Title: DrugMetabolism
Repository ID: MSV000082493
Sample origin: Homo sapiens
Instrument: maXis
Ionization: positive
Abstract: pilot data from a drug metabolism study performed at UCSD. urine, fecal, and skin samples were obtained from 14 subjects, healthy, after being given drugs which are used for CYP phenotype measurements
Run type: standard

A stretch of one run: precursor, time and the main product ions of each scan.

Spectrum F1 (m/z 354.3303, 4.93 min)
75.023   8%
95.012   5%
107.054   5%
117.065   5%
157.106   6%
167.186   5%
309.279   5%
311.290   5%
313.292   21%
314.296   5%
331.304   100%
332.304   16%
333.309   8%
349.312   20%

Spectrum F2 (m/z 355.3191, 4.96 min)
95.013   17%
117.070   10%
131.088   17%
135.082   22%
145.094   16%
147.081   8%
163.115   14%
313.299   45%
331.304   100%
332.305   35%
333.316   8%
349.312   11%
353.287   11%
355.322   28%

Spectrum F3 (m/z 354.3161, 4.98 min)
75.023   9%
79.018   13%
85.043   14%
95.019   10%
117.070   19%
127.156   11%
131.088   21%
147.081   17%
295.281   9%
313.292   40%
331.305   99%
332.308   28%
349.323   13%
354.320   100%

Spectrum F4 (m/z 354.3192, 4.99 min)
75.021   12%
83.081   10%
95.012   11%
131.087   21%
145.100   9%
188.072   9%
196.099   10%
295.296   9%
313.296   36%
314.294   14%
331.306   100%
332.306   51%
349.316   33%
354.321   95%

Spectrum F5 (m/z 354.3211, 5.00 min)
77.001   9%
85.094   11%
95.017   8%
107.054   8%
117.069   12%
131.086   6%
139.146   7%
147.081   12%
310.317   6%
313.289   18%
314.293   9%
331.302   100%
332.307   36%
349.312   13%

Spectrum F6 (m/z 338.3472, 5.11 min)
97.081   17%
100.071   14%
101.073   11%
121.104   10%
149.131   12%
184.170   11%
198.178   9%
218.871   10%
226.220   18%
303.269   10%
303.305   20%
322.316   10%
336.124   19%
338.344   100%

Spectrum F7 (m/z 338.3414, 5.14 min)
82.067   14%
83.082   16%
139.112   12%
139.148   19%
156.136   14%
165.163   14%
198.178   14%
212.200   14%
229.103   20%
296.196   14%
297.344   18%
303.327   16%
321.318   29%
338.346   100%

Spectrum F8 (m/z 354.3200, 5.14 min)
75.023   20%
101.042   9%
131.088   14%
149.101   11%
149.130   9%
184.174   9%
199.140   12%
295.288   11%
313.295   58%
331.304   100%
332.317   11%
338.342   33%
349.303   16%
354.315   53%

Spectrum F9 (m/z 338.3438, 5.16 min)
83.016   10%
155.180   19%
169.154   9%
171.059   9%
177.135   13%
177.170   10%
181.156   9%
193.156   10%
240.266   13%
265.258   9%
303.318   14%
305.310   9%
336.122   20%
338.341   100%

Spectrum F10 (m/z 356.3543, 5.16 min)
95.012   16%
117.069   28%
131.086   21%
135.078   24%
181.133   13%
311.309   15%
313.293   41%
314.292   19%
331.303   92%
332.308   26%
338.344   100%
339.341   18%
349.312   19%
354.320   35%

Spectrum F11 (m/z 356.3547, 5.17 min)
79.015   20%
93.041   15%
97.098   22%
117.070   15%
313.289   58%
331.303   100%
332.311   60%
333.300   17%
338.343   51%
339.342   16%
350.312   18%
354.301   15%
354.332   25%
354.375   18%

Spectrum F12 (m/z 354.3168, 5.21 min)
93.034   7%
95.014   7%
99.062   8%
107.050   21%
117.068   6%
131.087   15%
147.077   7%
313.292   26%
314.291   10%
331.302   100%
332.302   18%
338.345   6%
349.313   10%
354.318   65%
